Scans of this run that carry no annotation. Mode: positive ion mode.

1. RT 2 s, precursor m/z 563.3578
289.300 17
341.099 46
341.900 17
365.354 17
419.087 19
435.727 16
465.362 15
466.139 17
475.107 29
491.822 19
505.506 18
510.407 16
527.708 20
535.104 38
541.708 33
545.564 100
548.100 17
554.990 37

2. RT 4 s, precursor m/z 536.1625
149.045 50
167.055 16
221.084 10
223.063 10
225.042 3
239.094 7
281.051 57
299.061 100
326.965 5
341.017 8
344.975 21
359.028 15
415.036 45

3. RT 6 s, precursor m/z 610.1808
149.045 16
167.055 5
221.084 25
239.094 16
266.998 3
281.051 12
285.009 28
299.061 22
344.976 5
355.069 100
400.984 10
415.036 10
418.994 8

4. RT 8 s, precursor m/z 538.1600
149.045 79
150.043 10
151.041 23
167.055 26
221.084 10
223.065 12
281.051 49
282.051 21
283.048 52
299.061 85
300.061 38
301.058 100
344.975 10
346.973 28
361.025 22
415.035 10
416.036 9
417.034 75

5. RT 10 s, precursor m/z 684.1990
149.045 33
167.055 9
221.084 29
223.064 7
225.042 32
239.094 23
281.050 10
285.009 26
299.061 19
341.017 45
355.069 43
359.028 100
400.983 9
418.995 8
429.088 17
475.001 5

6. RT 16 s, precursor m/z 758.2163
149.045 39
167.055 11
221.084 31
225.042 24
239.094 19
281.051 52
285.009 6
295.102 4
299.061 100
341.017 31
344.975 8
355.069 44
359.028 57
415.036 54
429.088 28
475.001 7
503.107 11

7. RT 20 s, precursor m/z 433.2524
98.984 100
208.953 23
210.949 29
212.947 4
320.919 5
322.916 4

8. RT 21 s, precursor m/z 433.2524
208.889 13
210.906 17
275.241 5
318.984 13
320.872 100
322.036 10
322.932 91
323.683 3
343.097 8
345.130 4
371.037 5
373.008 7
375.228 6
389.154 6
415.068 17
416.231 23
433.255 10

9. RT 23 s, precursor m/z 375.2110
213.071 11
263.123 12
277.017 10
285.004 9
287.131 13
301.286 18
311.163 9
312.384 23
313.225 15
314.379 8
315.154 31
317.049 10
319.096 8
329.288 12
330.361 20
331.136 21
357.186 100
358.231 70

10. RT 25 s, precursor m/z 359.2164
123.104 9
195.190 8
217.219 10
229.176 9
251.228 8
253.286 12
269.223 7
270.916 12
289.247 12
295.259 7
297.285 13
299.075 8
303.216 7
315.183 14
324.135 10
341.210 100
342.142 50
342.748 8

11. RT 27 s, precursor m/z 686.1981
149.044 53
221.084 45
225.042 46
227.040 16
239.094 28
285.009 31
299.061 20
301.059 15
341.017 38
342.017 20
343.016 44
355.069 43
356.069 28
357.067 50
359.028 90
360.028 51
361.025 100
431.087 22

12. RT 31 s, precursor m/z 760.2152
149.045 51
221.084 27
225.042 27
239.095 24
281.051 51
283.048 23
299.061 100
300.062 37
301.058 49
355.069 38
357.065 27
359.028 42
360.028 24
361.025 33
415.036 34
416.037 26
417.034 50
431.085 30

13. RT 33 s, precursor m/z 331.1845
137.177 12
191.216 12
205.080 19
213.118 15
243.104 12
249.230 18
252.904 79
255.080 62
269.318 15
271.012 37
273.129 20
285.299 18
286.207 18
286.972 30
290.083 22
295.182 12
313.172 100
314.254 51

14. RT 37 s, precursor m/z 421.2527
109.142 13
198.088 11
293.140 13
303.135 11
328.192 16
331.082 14
333.316 17
347.225 16
349.377 19
361.158 69
362.977 20
376.377 32
377.213 22
379.957 11
385.236 15
391.278 14
403.318 100
404.216 35

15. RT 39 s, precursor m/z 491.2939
314.989 24
359.165 24
363.092 17
373.287 18
403.280 55
405.942 18
416.667 18
417.327 17
428.400 23
429.193 18
431.107 41
432.002 29
445.216 22
447.333 17
455.212 35
456.336 34
473.216 100
474.215 54

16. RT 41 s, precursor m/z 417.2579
169.006 9
201.054 9
305.057 9
322.212 9
324.729 8
329.257 19
356.905 34
359.256 17
361.096 9
369.184 10
371.136 9
373.090 18
381.228 12
382.345 10
397.786 9
399.212 100
400.249 50
417.256 52

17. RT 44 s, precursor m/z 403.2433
197.141 23
239.183 8
255.207 18
298.117 9
315.062 11
318.058 12
329.210 17
341.092 10
342.957 29
345.270 25
358.289 18
359.063 21
367.385 11
374.164 9
384.414 14
385.275 100
386.161 26
394.219 10

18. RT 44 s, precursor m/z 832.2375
149.044 22
221.084 27
225.042 14
238.891 4
239.094 19
281.050 19
285.009 8
299.061 38
302.770 4
341.017 6
355.069 100
359.027 17
415.035 21
429.092 9
549.004 4
701.729 4
714.024 4
824.460 4

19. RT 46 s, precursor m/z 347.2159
97.050 8
113.106 10
152.911 10
157.114 14
185.055 8
218.055 7
227.193 9
267.144 13
271.277 12
285.196 42
289.123 9
301.945 15
303.052 19
304.045 22
306.266 17
313.245 25
330.180 68
331.206 100

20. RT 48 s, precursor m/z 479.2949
191.130 15
258.941 14
316.057 19
321.174 12
377.347 24
391.139 22
403.257 17
415.371 12
419.198 33
420.379 29
421.319 24
433.270 13
436.404 16
443.316 26
444.284 15
461.188 100
462.242 35
463.003 16

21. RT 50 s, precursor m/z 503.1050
127.090 4
221.065 7
266.977 4
281.007 100
283.134 4
299.108 6
341.099 17
359.143 4
385.349 7
405.097 5
414.975 41
418.198 4
429.146 8
441.036 4
443.028 13
459.435 7
485.181 41
486.273 14

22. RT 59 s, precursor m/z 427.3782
111.066 3
128.961 13
185.110 26
203.168 8
267.186 3
269.258 100
287.220 29
297.155 11
315.294 73
367.203 8
383.129 3
391.414 4
409.236 20
410.145 9

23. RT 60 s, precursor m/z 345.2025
154.171 9
179.101 8
180.185 13
183.227 6
197.233 9
207.852 7
233.265 10
241.112 8
257.161 12
271.337 26
273.110 10
285.159 14
287.081 9
299.181 14
301.994 7
309.332 6
327.358 100
328.304 70

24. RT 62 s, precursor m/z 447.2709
141.031 10
289.322 4
307.301 7
343.219 4
384.292 3
387.126 7
387.999 4
401.445 3
403.158 12
429.237 22
430.315 15
431.154 100
432.011 4

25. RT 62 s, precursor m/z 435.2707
98.984 100
142.830 4
208.953 12
210.950 32
212.946 12
279.695 3
322.914 8
381.826 3
412.972 3
423.403 4

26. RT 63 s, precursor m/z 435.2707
209.013 6
210.968 9
226.165 5
291.140 5
319.204 5
321.009 38
322.085 6
322.924 100
324.931 27
336.787 6
362.908 7
373.073 6
375.045 15
377.044 7
399.399 7
400.215 5
417.357 47
418.251 13

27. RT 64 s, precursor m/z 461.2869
195.088 12
261.178 11
300.064 14
329.241 32
339.147 12
345.205 15
384.242 20
391.958 18
398.282 32
401.089 61
408.340 14
416.849 18
425.182 21
426.403 22
429.446 11
433.434 12
443.192 100
444.271 87

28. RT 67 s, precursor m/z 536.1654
149.045 49
167.055 16
221.084 10
223.063 10
225.043 4
239.095 7
281.051 55
299.061 100
326.965 5
341.017 8
344.976 19
359.028 17
415.036 46

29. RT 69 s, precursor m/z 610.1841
149.045 18
167.055 5
221.084 25
225.042 3
239.094 17
281.051 13
285.009 27
299.061 22
344.976 5
355.069 100
400.984 11
415.036 12
418.995 8

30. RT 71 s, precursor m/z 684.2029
149.045 29
167.055 9
221.084 31
223.063 6
225.042 28
239.094 21
281.050 10
285.009 18
299.061 16
341.017 48
355.069 60
359.028 100
400.984 11
418.994 7
429.088 38
475.002 5

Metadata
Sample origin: Homo sapiens
Mass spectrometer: LTQ Orbitrap Velos
Sample: method: lipidomics LC-MS/MS, HSST3 column, positive mode; treatment: mock infection (control); material: primary lung fibroblasts; time: 36 h
Project: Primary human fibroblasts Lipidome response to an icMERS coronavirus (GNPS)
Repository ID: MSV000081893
